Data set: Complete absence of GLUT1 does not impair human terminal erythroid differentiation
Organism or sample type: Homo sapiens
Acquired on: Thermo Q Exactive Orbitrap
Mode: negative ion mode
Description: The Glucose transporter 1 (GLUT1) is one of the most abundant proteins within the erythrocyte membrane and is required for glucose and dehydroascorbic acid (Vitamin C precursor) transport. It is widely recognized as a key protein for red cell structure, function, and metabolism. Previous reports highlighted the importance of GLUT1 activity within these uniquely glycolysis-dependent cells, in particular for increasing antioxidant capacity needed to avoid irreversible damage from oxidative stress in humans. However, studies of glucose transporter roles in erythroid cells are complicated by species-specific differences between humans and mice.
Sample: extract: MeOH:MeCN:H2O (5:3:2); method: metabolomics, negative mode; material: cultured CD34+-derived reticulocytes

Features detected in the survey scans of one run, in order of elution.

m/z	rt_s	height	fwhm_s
204.0327	34	2.2e4	3
182.9957	34	1.2e4	3
247.0567	34	9.9e3	4
386.0946	34	8.0e3	4
302.0101	34	6.8e3	3
148.9901	34	6.7e3	3
112.9357	35	6.0e4	2
79.9557	35	1.4e4	4
97.9741	35	1.1e4	2
168.9895	35	7.9e3	3
255.0717	35	5.2e4	2
88.9864	35	4.8e4	2
167.9960	35	4.5e4	2
173.0080	35	4.4e4	4
326.9884	35	4.4e4	2
429.0098	35	3.7e4	1
404.0539	35	3.4e4	2
349.0539	35	2.8e4	4
383.1000	35	2.8e4	2
625.9473	35	2.4e4	2
174.8597	35	2.4e4	3
197.8940	35	2.3e4	2
523.0565	35	2.3e4	2
103.0385	35	2.2e4	3
414.8458	35	2.2e4	2
179.8591	35	2.0e4	1
294.9272	35	1.9e4	2
588.0745	35	1.9e4	5
173.0444	35	1.9e4	2
621.9753	35	1.8e4	1
200.9853	35	1.8e4	3
182.8554	35	1.6e4	3
333.0590	35	1.5e4	2
260.0885	35	1.4e4	2
330.8790	35	1.4e4	2
476.9574	35	1.3e4	3
174.0396	35	1.3e4	2
450.1180	35	1.2e4	3
468.1293	35	1.2e4	2
488.8769	35	6.6e4	1
523.9988	35	5.6e4	1
412.8693	35	4.7e4	1
510.8588	35	4.5e4	1
180.8584	35	4.1e4	3
244.0222	35	4.1e4	1
250.0927	35	3.9e4	2
236.9021	35	3.4e4	1
334.8792	35	2.8e4	2
177.8588	35	2.7e4	2
643.9573	35	2.7e4	1
569.0813	35	1.9e4	2
152.0009	35	1.7e4	2
182.8605	35	1.6e4	3
422.1234	35	1.4e4	2
288.0836	35	1.2e4	2
545.9811	36	5.6e4	1
429.0576	36	5.5e4	2
80.9617	36	5.5e4	2
287.9946	36	5.1e4	2
197.9722	36	4.9e4	1
159.0286	36	4.9e4	3
357.1035	36	3.3e4	2
144.9680	36	2.9e4	3
206.8690	36	2.2e4	1
266.0045	36	1.9e4	2
145.0128	36	1.8e4	3
188.8649	36	1.8e4	2
367.1050	36	1.4e4	2
200.9316	36	5.7e4	3
308.0985	36	5.7e4	3
448.0034	36	5.7e4	2
318.0760	36	4.3e4	2
719.1486	36	4.0e4	2
200.0550	36	3.6e4	3
249.0545	36	3.6e4	1
146.8654	36	3.4e4	1
123.9478	36	1.8e4	1
232.0821	36	6.4e4	1
571.1111	36	3.6e4	2
171.0188	37	4.2e4	2
80.9152	37	3.6e4	4
146.0235	37	3.5e4	4
161.9927	37	3.3e4	2
162.0184	37	2.7e4	4
181.9649	37	2.4e4	2
196.0218	37	6.4e4	1
131.0812	37	6.1e4	2
171.1015	37	5.6e4	3
236.8446	37	4.6e4	1
277.0513	37	3.7e4	2
246.8942	37	3.4e4	1
138.0182	37	1.9e4	2
277.0327	37	6.2e4	4
350.9241	37	5.8e4	4
336.9472	37	5.8e4	2
414.0431	37	5.5e4	1
240.9283	37	4.9e4	5
258.9129	37	4.7e4	1
378.9555	37	4.3e4	2
174.0873	37	4.1e4	2
258.8920	37	4.0e4	2
512.9714	37	4.0e4	2
296.9522	37	3.8e4	2
186.9379	37	3.7e4	1
328.8767	37	3.6e4	1
120.9261	37	2.8e4	2
142.0108	38	5.9e4	2
446.9427	38	3.9e4	2
312.8642	38	2.5e4	3
418.9499	38	2.0e4	2
580.9591	38	1.8e4	4
432.9653	38	1.6e4	2
153.0156	38	6.5e4	2
364.9397	38	6.3e4	2
97.0279	38	3.7e4	2
238.9935	38	3.6e4	7
155.0312	38	2.8e4	2
261.0589	38	2.2e4	2
187.0214	38	2.1e4	2
307.0648	38	1.8e4	2
530.9039	38	1.7e4	3
404.9344	38	1.6e4	4
476.8696	38	1.5e4	2
112.0501	38	1.3e4	3
420.9087	38	1.2e4	4
552.9280	38	1.2e4	5
448.9012	38	1.1e4	5
292.9397	38	1.1e4	11
516.9273	38	1.1e4	3
182.0423	38	3.1e4	1
352.9212	38	1.7e4	5
456.0170	38	1.2e4	5
151.0388	38	1.1e4	2
598.8914	39	1.2e4	4
516.8885	39	1.1e4	4
87.0435	39	4.6e4	3
171.0418	39	3.9e4	2
131.0699	39	3.9e4	2
187.0966	39	2.4e4	2
173.0808	39	1.4e4	2
388.9221	40	3.4e4	5
143.0700	40	2.6e4	4
180.0653	40	2.2e4	1
374.9062	40	1.8e4	7
567.0057	40	1.5e4	5
434.8852	40	1.1e4	3
524.8966	40	1.1e4	5
406.8929	40	1.0e4	4
402.9998	40	4.7e4	6
134.0458	40	4.3e4	8
336.9086	40	4.0e4	6
322.8928	40	3.7e4	7
485.0028	40	2.7e4	6
308.9159	40	2.5e4	5
500.9146	40	2.5e4	5
404.8959	40	2.4e4	4
418.9116	40	2.2e4	5
456.9095	40	2.2e4	3
486.8989	40	2.0e4	5
145.0857	40	1.9e4	2
554.8861	40	1.8e4	4
568.9016	40	1.7e4	5
540.8703	40	1.7e4	3
458.8679	40	1.5e4	3
582.9175	40	1.5e4	4
650.9052	40	1.5e4	4
658.9766	40	1.5e4	4
198.0738	40	1.5e4	2
256.9025	40	1.5e4	5
338.9054	40	1.5e4	5
650.9675	40	1.3e4	4
324.8899	40	1.3e4	4
638.8482	40	1.2e4	5
366.8980	40	1.1e4	3
556.8448	40	1.1e4	4
352.8826	40	1.1e4	4
636.8893	40	1.1e4	4
538.9120	40	9.9e3	4
390.9184	40	9.9e3	6
608.8581	40	9.8e3	5
502.9116	40	9.8e3	3
584.8757	40	9.7e3	4
338.8666	40	9.4e3	7
458.9054	40	9.3e3	2
406.8542	40	7.8e3	7
704.8775	40	7.7e3	2
494.9694	40	5.7e4	5
263.9792	40	3.2e4	6
254.9053	40	3.0e4	9
605.0038	40	2.2e4	5
195.9911	40	2.1e4	8
472.8833	40	1.7e4	5
390.8803	40	1.6e4	5
619.0194	40	1.3e4	5
502.8730	40	1.3e4	5
488.8962	40	1.0e4	3
488.8570	40	1.0e4	8
570.8599	40	1.0e4	5
666.8788	40	8.8e3	3
376.9660	40	8.6e3	5
512.9401	40	8.5e3	5
716.9967	40	8.1e3	2
620.9154	40	7.7e3	3
652.8628	40	7.4e3	5
542.8678	40	7.2e3	3
376.9023	40	7.1e3	8
548.9411	41	2.5e4	4
452.9224	41	2.0e4	6
728.9248	41	1.0e4	3
520.9096	41	8.8e3	5
518.9303	41	8.4e3	6
474.8794	41	7.7e3	6
526.8551	41	6.6e3	5
496.9276	41	6.2e4	5
414.9247	41	6.2e4	6
524.9588	41	6.0e4	5
508.9848	41	5.7e4	5
470.9871	41	5.4e4	6
523.0005	41	5.4e4	6
538.9745	41	5.3e4	5
480.9536	41	5.1e4	5
482.9120	41	4.9e4	6
606.9622	41	4.8e4	4
578.9306	41	4.2e4	5
592.9463	41	4.1e4	4
537.0161	41	3.8e4	6
564.9148	41	3.6e4	5
620.9778	41	3.1e4	5
526.9170	41	2.9e4	5
660.9348	41	2.9e4	3
576.9723	41	2.8e4	4
550.8993	41	2.8e4	6
608.9206	41	2.7e4	5
562.9566	41	2.6e4	5
390.9426	41	2.5e4	5
594.9049	41	2.5e4	5
622.9359	41	2.4e4	5
674.9502	41	2.4e4	4
458.9299	41	2.3e4	6
646.9189	41	2.2e4	4
632.9029	41	2.1e4	5
634.9936	41	2.0e4	4
636.9518	41	2.0e4	5
662.8930	41	1.8e4	5
486.9607	41	1.8e4	6
568.9641	41	1.8e4	5
534.9254	41	1.7e4	6
676.9082	41	1.7e4	4
702.9808	41	1.5e4	5
551.0319	41	1.5e4	6
690.9241	41	1.5e4	5
672.9920	41	1.4e4	4
630.9449	41	1.3e4	4
398.9869	41	1.3e4	5
534.9042	41	1.3e4	7
384.9714	41	1.3e4	6
616.9283	41	1.2e4	4
714.9087	41	1.1e4	3
756.9531	41	1.1e4	3
687.0065	41	1.0e4	4
758.9124	41	1.0e4	3
622.8737	41	1.0e4	5
480.9331	41	9.1e3	4
638.9106	41	8.7e3	4
556.9071	41	8.4e3	4
664.8513	41	8.2e3	4
770.9687	41	8.2e3	3
812.8845	41	8.0e3	3
480.9900	41	6.5e3	3
746.8532	41	6.4e3	4
510.9430	42	6.1e4	5
210.9619	42	4.9e4	8
320.9967	42	4.8e4	7
552.9903	42	4.3e4	5
224.9776	42	4.2e4	7
466.9379	42	3.8e4	6
316.9840	42	3.7e4	6
540.9326	42	3.5e4	5
590.9881	42	3.1e4	5
376.9268	42	2.8e4	5
512.9013	42	2.7e4	6
554.9481	42	2.6e4	5
404.9580	42	2.6e4	5
580.8890	42	2.5e4	5
472.9453	42	2.5e4	5
688.9654	42	2.4e4	4
294.9237	42	1.7e4	7
704.9396	42	1.5e4	4
644.9607	42	1.5e4	4
382.9559	42	1.4e4	6
308.9395	42	1.4e4	7
718.9549	42	1.1e4	4
418.9736	42	9.9e3	6
610.8790	42	9.9e3	4
742.9392	42	9.7e3	3
264.9802	42	9.6e3	6
496.9631	42	8.4e3	2
678.8667	42	8.2e3	4
772.9273	42	8.1e3	4
786.9426	42	8.0e3	2
730.8809	42	7.6e3	3
624.8945	42	7.4e3	4
649.0088	42	7.3e3	4
570.9226	42	6.9e3	3
464.9586	42	6.5e3	3
706.8981	42	6.0e3	2
466.9740	42	5.7e3	4
322.9551	42	9.7e3	6
700.8920	42	8.6e3	4
744.8971	42	8.3e3	4
604.8717	42	7.0e3	4
732.8394	42	6.9e3	4
630.9223	42	6.7e3	4
384.9351	43	4.3e4	6
468.8962	43	2.5e4	6
444.9141	43	2.4e4	6
536.8837	43	1.7e4	6
634.8613	43	1.3e4	5
602.8918	43	9.9e3	6
468.9315	43	9.0e3	5
348.9338	43	8.7e3	6
616.9078	43	8.6e3	4
430.9359	43	7.7e3	4
400.9090	43	4.0e4	6
362.9114	43	3.1e4	6
498.8860	43	2.7e4	6
430.8985	43	2.6e4	7
566.8732	43	2.2e4	6
484.8703	43	1.8e4	5
648.8771	43	1.7e4	5
332.9581	43	1.6e4	7
618.8869	43	1.5e4	5
528.8757	43	1.1e4	6
548.9200	43	1.1e4	4
396.9712	43	1.0e4	5
436.9276	43	1.0e4	8
658.8226	43	1.0e4	5
656.8640	43	9.7e3	6
466.9175	43	9.6e3	6
716.8654	43	9.6e3	4
596.8629	43	9.6e3	6
702.8493	43	9.6e3	3
347.9407	43	9.6e3	4
632.8807	43	9.5e3	3
686.8512	43	9.4e3	4
618.8651	43	9.4e3	6
582.8474	43	8.7e3	5
740.8251	43	8.6e3	5
450.9430	43	8.3e3	6
738.8663	43	7.9e3	3
514.8595	43	7.3e3	6
650.8351	43	7.3e3	4
568.8313	43	6.8e3	5
670.8788	43	6.7e3	6
564.8936	43	6.7e3	5
754.8375	43	6.6e3	5
196.9461	44	6.5e4	7
99.0048	44	6.1e4	11
166.9926	44	3.3e4	9
348.8956	44	2.8e4	6
416.8831	44	1.7e4	6
550.8782	44	1.1e4	6
416.9206	44	9.4e3	5
482.8910	44	8.0e3	5
484.9072	44	7.7e3	8
213.0849	44	7.4e3	9
726.8092	44	5.9e3	3
432.8951	44	4.6e3	8
302.9685	44	4.8e4	9
234.9807	44	4.3e4	9
280.9081	44	2.3e4	6
506.8730	44	1.9e4	6
356.9403	44	1.7e4	6
370.9558	44	1.4e4	8
552.8576	44	1.1e4	6
398.9306	44	9.4e3	8
314.9686	44	8.5e3	6
338.8877	44	6.9e3	6
500.8443	44	6.8e3	4
358.9114	44	6.0e3	6
364.8693	44	5.9e3	3
486.8659	44	5.8e3	5
496.9068	44	5.7e3	3
572.9022	44	5.7e3	4
330.9427	44	5.3e3	10
68.9942	44	5.1e3	7
392.8761	44	4.4e3	3
368.9402	45	2.5e4	9
318.9424	45	2.4e4	8
522.8470	45	2.3e4	6
520.8888	45	1.9e4	7
536.8625	45	1.8e4	6
372.9142	45	1.8e4	7
452.9016	45	1.7e4	7
210.9360	45	1.7e4	6
590.8347	45	1.6e4	5
468.8753	45	1.6e4	7
386.9298	45	1.6e4	7
574.8607	45	1.5e4	6
604.8501	45	1.5e4	6
